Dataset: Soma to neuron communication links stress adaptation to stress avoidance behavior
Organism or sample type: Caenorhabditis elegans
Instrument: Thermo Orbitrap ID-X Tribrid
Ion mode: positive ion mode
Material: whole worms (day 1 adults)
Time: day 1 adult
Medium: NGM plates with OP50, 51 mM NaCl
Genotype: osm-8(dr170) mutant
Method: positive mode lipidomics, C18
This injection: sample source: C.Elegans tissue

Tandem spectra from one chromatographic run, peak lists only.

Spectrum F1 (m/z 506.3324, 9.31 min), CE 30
59.0606: 0.30, 88.0933: 0.31, 88.1121: 1.00, 118.0068: 0.27, 123.0810: 0.32

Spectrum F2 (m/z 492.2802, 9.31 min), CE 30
60.9504: 0.43, 88.1119: 0.57, 102.1276: 1.00, 166.7912: 0.47, 216.7917: 0.42, 219.1359: 0.44, 238.8189: 0.52, 249.2821: 0.51

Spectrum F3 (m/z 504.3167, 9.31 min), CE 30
59.0603: 0.65, 88.1119: 1.00, 102.1280: 0.47, 123.0798: 0.44, 162.1707: 0.38

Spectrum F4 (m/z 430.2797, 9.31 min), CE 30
68.4062: 0.35, 88.1120: 1.00, 209.2872: 0.30

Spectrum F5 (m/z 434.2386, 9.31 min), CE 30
59.0604: 0.47, 74.0964: 0.74, 86.0620: 0.37, 88.1120: 1.00, 97.0649: 0.49, 98.0205: 0.40, 123.0803: 0.52, 270.2421: 0.36, 331.6835: 0.38

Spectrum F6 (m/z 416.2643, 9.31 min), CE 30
56.0684: 0.40, 88.1121: 1.00, 120.9726: 0.42, 132.8300: 0.38

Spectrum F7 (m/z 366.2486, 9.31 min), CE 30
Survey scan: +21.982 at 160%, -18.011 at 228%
105.5513: 0.79, 143.6950: 0.85, 226.0773: 0.91, 311.1592: 1.00

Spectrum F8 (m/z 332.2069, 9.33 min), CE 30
53.0055: 0.49, 88.1121: 1.00, 111.0809: 0.60, 169.0876: 0.50

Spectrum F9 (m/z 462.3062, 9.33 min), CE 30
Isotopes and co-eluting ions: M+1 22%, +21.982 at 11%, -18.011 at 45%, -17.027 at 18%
59.0605: 0.59, 88.1120: 1.00, 97.0649: 0.45, 99.0443: 0.67, 136.1419: 0.35, 195.7688: 0.38, 346.1957: 0.42

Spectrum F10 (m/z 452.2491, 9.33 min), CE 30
67.9581: 0.75, 133.0863: 1.00, 195.0167: 0.67, 239.1486: 0.71

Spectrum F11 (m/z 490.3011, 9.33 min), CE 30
61.0192: 0.26, 88.1119: 1.00, 97.0648: 0.31, 412.7165: 0.26

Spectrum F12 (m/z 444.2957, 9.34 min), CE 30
59.0602: 0.79, 88.1121: 1.00, 102.1274: 0.44, 190.0503: 0.40, 219.1257: 0.45, 269.0549: 0.42, 312.9452: 0.46
